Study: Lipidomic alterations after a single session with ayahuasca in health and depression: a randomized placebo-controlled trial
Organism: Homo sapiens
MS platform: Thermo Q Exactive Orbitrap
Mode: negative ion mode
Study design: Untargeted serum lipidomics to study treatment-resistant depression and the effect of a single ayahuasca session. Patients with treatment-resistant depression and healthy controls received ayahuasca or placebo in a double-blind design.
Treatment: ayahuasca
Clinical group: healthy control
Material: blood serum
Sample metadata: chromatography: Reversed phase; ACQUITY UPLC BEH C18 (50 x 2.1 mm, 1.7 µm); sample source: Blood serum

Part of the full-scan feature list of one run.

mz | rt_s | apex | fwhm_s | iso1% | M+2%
163.0612 | 58 | 2.9e5 | 6 | - | -
140.9725 | 58 | 2.1e5 | 17 | - | -
275.0263 | 58 | 1.9e5 | 49 | - | -
316.9245 | 58 | 1.4e5 | 43 | - | -
281.0362 | 58 | 1.2e5 | 5 | - | -
359.2227 | 58 | 1.1e5 | 6 | - | -
261.0592 | 58 | 1.1e5 | 4 | - | -
298.9898 | 58 | 1.0e5 | 4 | - | -
249.1495 | 58 | 9.5e4 | 6 | - | -
285.2072 | 58 | 8.8e4 | 13 | - | -
221.0122 | 58 | 8.1e4 | 9 | - | -
156.9441 | 59 | 3.9e5 | 234 | - | -
474.8538 | 59 | 2.1e5 | 62 | - | -
201.0348 | 59 | 1.7e5 | 4 | - | -
277.1809 | 59 | 1.4e5 | 5 | - | -
206.0103 | 59 | 1.2e5 | 4 | - | -
415.8868 | 59 | 1.2e5 | 25 | - | -
654.8081 | 59 | 1.1e5 | 31 | - | -
389.1817 | 59 | 9.2e4 | 15 | - | -
727.3182 | 59 | 8.4e4 | 3 | - | -
217.0481 | 59 | 3.3e5 | 7 | - | -
169.1234 | 59 | 1.5e5 | 13 | - | -
195.0872 | 59 | 1.4e5 | 7 | - | -
209.0669 | 59 | 1.2e5 | 7 | - | -
563.2704 | 59 | 1.1e5 | 4 | - | -
379.1558 | 59 | 1.1e5 | 3 | - | -
208.9850 | 59 | 1.1e5 | 5 | - | -
300.9121 | 59 | 8.2e4 | 33 | - | -
181.0719 | 60 | 3.9e5 | 5 | - | -
135.0314 | 60 | 2.8e5 | 6 | - | -
597.2554 | 60 | 2.3e5 | 5 | 25 | -
556.8569 | 60 | 1.3e5 | 26 | - | -
396.8763 | 60 | 1.3e5 | 62 | - | -
219.0456 | 60 | 1.2e5 | 6 | - | -
467.1921 | 61 | 4.3e5 | 4 | 28 | -
407.1712 | 61 | 2.5e5 | 4 | - | -
500.9161 | 61 | 1.1e5 | 26 | - | -
347.1710 | 61 | 9.6e4 | 10 | - | -
433.2081 | 62 | 2.2e5 | 4 | - | -
283.1189 | 62 | 1.4e5 | 4 | - | -
